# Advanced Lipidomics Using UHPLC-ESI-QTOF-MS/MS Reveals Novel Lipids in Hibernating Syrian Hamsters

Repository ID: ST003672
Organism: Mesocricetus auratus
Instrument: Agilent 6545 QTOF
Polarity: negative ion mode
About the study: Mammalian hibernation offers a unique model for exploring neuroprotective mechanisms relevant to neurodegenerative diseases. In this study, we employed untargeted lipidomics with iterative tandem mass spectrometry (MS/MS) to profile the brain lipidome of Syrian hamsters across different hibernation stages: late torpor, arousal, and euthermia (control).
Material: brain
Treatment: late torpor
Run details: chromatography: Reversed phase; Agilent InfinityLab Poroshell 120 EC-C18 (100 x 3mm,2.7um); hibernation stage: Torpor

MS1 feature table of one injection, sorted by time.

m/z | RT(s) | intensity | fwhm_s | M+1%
698.629 | 731 | 4.1e3 | 4 | 50
738.658 | 731 | 2.6e3 | 4 | 46
736.645 | 731 | 2.3e3 | 4 | 56
938.820 | 731 | 1.9e3 | 3 | 47
1006.782 | 731 | 1.8e3 | 3 | -
972.806 | 731 | 1.7e3 | 3 | 77
778.653 | 731 | 1.6e3 | 2 | -
523.034 | 731 | 1.5e3 | 2 | -
674.585 | 731 | 1.1e3 | 3 | -
664.623 | 731 | 1.1e3 | 5 | -
688.598 | 731 | 1.1e3 | 2 | -
720.603 | 731 | 1.0e3 | 5 | -
626.567 | 731 | 9.6e2 | 8 | -
594.022 | 731 | 8.6e2 | 2 | -
568.976 | 731 | 7.9e2 | 2 | -
158.974 | 732 | 3.6e3 | 8 | -
650.608 | 732 | 2.3e3 | 3 | -
130.943 | 732 | 2.1e3 | 4 | -
551.028 | 732 | 2.1e3 | 8 | -
701.602 | 732 | 2.0e3 | 4 | 57
924.804 | 732 | 1.9e3 | 4 | 60
958.789 | 732 | 1.8e3 | 3 | 56
715.617 | 732 | 1.7e3 | 4 | 61
866.590 | 732 | 1.7e3 | 9 | -
1012.770 | 732 | 1.6e3 | 3 | 68
986.820 | 732 | 1.2e3 | 3 | 67
714.610 | 732 | 1.0e3 | 2 | -
786.627 | 732 | 8.9e2 | 2 | -
914.727 | 732 | 3.1e3 | 4 | 51
746.640 | 732 | 2.6e3 | 4 | 40
742.654 | 732 | 2.0e3 | 5 | -
704.629 | 732 | 1.2e3 | 2 | -
793.656 | 733 | 3.3e3 | 5 | 57
745.631 | 733 | 3.1e3 | 4 | -
1280.695 | 733 | 2.9e3 | 3 | 62
917.703 | 733 | 2.6e3 | 4 | 65
946.674 | 733 | 2.3e3 | 3 | 56
1014.787 | 733 | 1.7e3 | 5 | 62
1084.932 | 733 | 1.6e3 | 2 | 71
1116.691 | 733 | 1.5e3 | 3 | -
1050.657 | 733 | 9.5e2 | 2 | -
1156.704 | 733 | 5.2e3 | 3 | 60
1198.692 | 733 | 4.1e3 | 3 | 56
732.649 | 733 | 3.1e3 | 4 | 48
908.623 | 733 | 2.7e3 | 3 | -
1134.722 | 733 | 2.4e3 | 3 | 64
928.722 | 733 | 2.1e3 | 2 | -
1112.964 | 733 | 2.0e3 | 3 | 79
1106.882 | 733 | 1.9e3 | 2 | -
986.687 | 733 | 1.6e3 | 4 | -
1140.866 | 733 | 1.4e3 | 2 | -
1120.899 | 733 | 1.4e3 | 2 | -
1028.674 | 733 | 1.3e3 | 3 | -
1011.759 | 733 | 1.0e3 | 2 | -
1258.712 | 733 | 9.2e2 | 2 | -
1238.706 | 733 | 9.0e2 | 2 | -
689.571 | 734 | 4.1e3 | 7 | 61
982.716 | 734 | 3.7e3 | 3 | 52
826.632 | 734 | 3.5e3 | 3 | 47
833.627 | 734 | 3.2e3 | 3 | -
910.621 | 734 | 3.0e3 | 3 | 57
885.627 | 734 | 2.8e3 | 3 | 47
909.638 | 734 | 1.8e3 | 4 | -
922.694 | 734 | 1.6e3 | 2 | -
913.663 | 734 | 1.4e3 | 2 | -
513.289 | 734 | 9.4e2 | 3 | -
800.616 | 734 | 3.8e3 | 4 | 54
860.656 | 734 | 3.5e3 | 3 | 60
809.609 | 734 | 3.1e3 | 5 | 48
852.611 | 734 | 2.0e3 | 3 | 51
883.686 | 734 | 1.7e3 | 3 | 66
882.619 | 734 | 1.5e3 | 3 | -
1126.852 | 734 | 1.3e3 | 2 | 95
1064.719 | 734 | 1.3e3 | 2 | 80
1086.701 | 734 | 1.1e3 | 2 | -
652.599 | 735 | 1.6e3 | 5 | -
878.626 | 735 | 1.4e3 | 3 | -
934.613 | 735 | 8.9e2 | 3 | -
259.998 | 735 | 7.9e2 | 3 | -
988.773 | 735 | 3.2e3 | 3 | 64
1026.773 | 735 | 2.2e3 | 3 | 64
757.606 | 735 | 1.1e3 | 5 | -
1048.756 | 735 | 9.6e2 | 2 | -
898.733 | 736 | 3.4e3 | 3 | 57
579.535 | 736 | 1.7e3 | 18 | 56
838.711 | 736 | 1.1e3 | 2 | -
523.330 | 736 | 7.4e2 | 9 | -
938.757 | 736 | 3.7e3 | 2 | 59
410.407 | 736 | 1.9e3 | 30 | -
972.681 | 736 | 1.9e3 | 2 | -
944.650 | 736 | 1.7e3 | 2 | 69
1182.697 | 736 | 8.7e2 | 2 | -
1036.724 | 737 | 4.1e3 | 3 | 79
902.687 | 737 | 4.1e3 | 5 | -
1058.706 | 737 | 2.3e3 | 2 | 63
733.598 | 737 | 1.4e3 | 8 | -
976.702 | 737 | 1.3e3 | 2 | -
669.568 | 737 | 1.2e3 | 3 | -
670.575 | 737 | 1.1e3 | 3 | -
1140.709 | 737 | 1.1e3 | 2 | 84
895.703 | 737 | 9.9e2 | 2 | -
340.329 | 737 | 9.1e2 | 3 | -
1264.698 | 737 | 8.7e2 | 2 | -
626.359 | 737 | 3.6e3 | 4 | 42
984.687 | 737 | 1.3e3 | 6 | 69
894.622 | 737 | 1.3e3 | 4 | -
758.633 | 737 | 9.2e2 | 3 | -
829.583 | 738 | 3.8e3 | 43 | -
695.582 | 738 | 3.6e3 | 3 | -
990.788 | 738 | 2.1e3 | 4 | 47
860.674 | 738 | 1.9e3 | 2 | 60
899.682 | 738 | 1.9e3 | 4 | -
313.077 | 738 | 9.7e2 | 8 | -
925.697 | 738 | 9.5e2 | 2 | -
649.632 | 738 | 9.5e2 | 2 | -
785.661 | 738 | 9.5e2 | 2 | -
625.569 | 738 | 9.2e2 | 14 | -
1066.690 | 738 | 7.9e2 | 3 | -
446.965 | 738 | 6.8e2 | 3 | -
884.718 | 738 | 4.0e3 | 3 | 54
658.589 | 738 | 2.7e3 | 3 | 48
691.544 | 738 | 2.5e3 | 4 | 45
736.607 | 738 | 2.3e3 | 3 | -
741.603 | 738 | 1.9e3 | 5 | 57
824.695 | 738 | 1.2e3 | 2 | -
742.643 | 738 | 9.5e2 | 3 | -
755.651 | 739 | 1.6e3 | 4 | 64
754.568 | 739 | 1.1e3 | 37 | -
565.438 | 739 | 1.0e3 | 7 | -
313.166 | 739 | 7.3e2 | 4 | -
738.657 | 739 | 6.6e2 | 8 | -
696.605 | 739 | 4.7e3 | 2 | -
752.676 | 739 | 4.5e3 | 4 | 55
660.628 | 739 | 1.2e3 | 2 | -
653.620 | 739 | 7.9e2 | 2 | -
359.186 | 739 | 7.0e2 | 5 | -
724.639 | 740 | 5.0e3 | 4 | 45
702.614 | 740 | 3.4e3 | 4 | 53
666.638 | 740 | 2.7e3 | 3 | 53
774.622 | 740 | 2.7e3 | 3 | -
652.609 | 740 | 2.0e3 | 13 | -
1032.798 | 740 | 9.5e2 | 2 | -
627.524 | 740 | 9.0e2 | 6 | -
688.601 | 740 | 9.0e2 | 4 | -
664.624 | 740 | 3.8e3 | 3 | 61
727.620 | 740 | 3.3e3 | 3 | 66
780.634 | 740 | 3.2e3 | 4 | 43
424.423 | 740 | 3.0e3 | 31 | -
700.601 | 740 | 2.3e3 | 4 | 61
634.613 | 740 | 2.2e3 | 2 | 43
779.636 | 740 | 2.1e3 | 7 | -
880.722 | 740 | 1.2e3 | 2 | -
470.300 | 740 | 1.1e3 | 6 | -
734.662 | 740 | 1.0e3 | 2 | -
1471.962 | 740 | 9.9e2 | 2 | 75
794.596 | 740 | 9.4e2 | 2 | -
798.584 | 740 | 7.3e2 | 2 | -
583.243 | 740 | 7.3e2 | 3 | -
731.621 | 740 | 6.6e2 | 4 | -
748.606 | 741 | 4.5e3 | 3 | 56
984.731 | 741 | 1.4e3 | 3 | 49
732.626 | 741 | 1.3e3 | 5 | -
871.689 | 741 | 1.3e3 | 3 | -
194.081 | 741 | 7.1e2 | 25 | -
880.998 | 741 | 7.0e2 | 4 | -
157.086 | 741 | 6.7e2 | 4 | -
878.685 | 741 | 3.6e3 | 3 | 56
902.728 | 741 | 3.5e3 | 3 | 57
905.703 | 741 | 2.0e3 | 3 | 50
1030.629 | 741 | 1.7e3 | 4 | 69
982.784 | 741 | 1.2e3 | 2 | -
341.268 | 741 | 7.2e2 | 5 | -
890.686 | 742 | 5.0e3 | 3 | 61
892.639 | 742 | 3.4e3 | 3 | 52
948.627 | 742 | 3.2e3 | 4 | 53
917.704 | 742 | 2.7e3 | 3 | 53
1008.798 | 742 | 1.7e3 | 3 | 60
974.642 | 742 | 1.7e3 | 4 | -
845.672 | 742 | 1.6e3 | 3 | 62
996.732 | 742 | 1.5e3 | 3 | -
1112.632 | 742 | 1.1e3 | 3 | 67
814.633 | 742 | 9.8e2 | 3 | -
483.305 | 742 | 9.4e2 | 47 | -
822.635 | 742 | 9.1e2 | 3 | -
1497.977 | 742 | 7.9e2 | 3 | 92
875.720 | 742 | 4.2e3 | 4 | 48
914.729 | 742 | 2.9e3 | 3 | 77
840.608 | 742 | 1.6e3 | 4 | 50
957.723 | 742 | 1.5e3 | 4 | -
607.552 | 742 | 1.4e3 | 2 | -
922.610 | 742 | 8.9e2 | 2 | -
1040.799 | 742 | 8.1e2 | 3 | -
580.537 | 742 | 6.8e2 | 8 | -
456.280 | 743 | 1.3e3 | 41 | -
242.965 | 743 | 8.5e2 | 65 | -
720.592 | 743 | 7.7e2 | 17 | -
639.556 | 743 | 3.1e3 | 3 | 43
1016.804 | 743 | 2.2e3 | 3 | 70
482.313 | 743 | 1.8e3 | 2 | -
353.203 | 743 | 8.3e2 | 13 | -
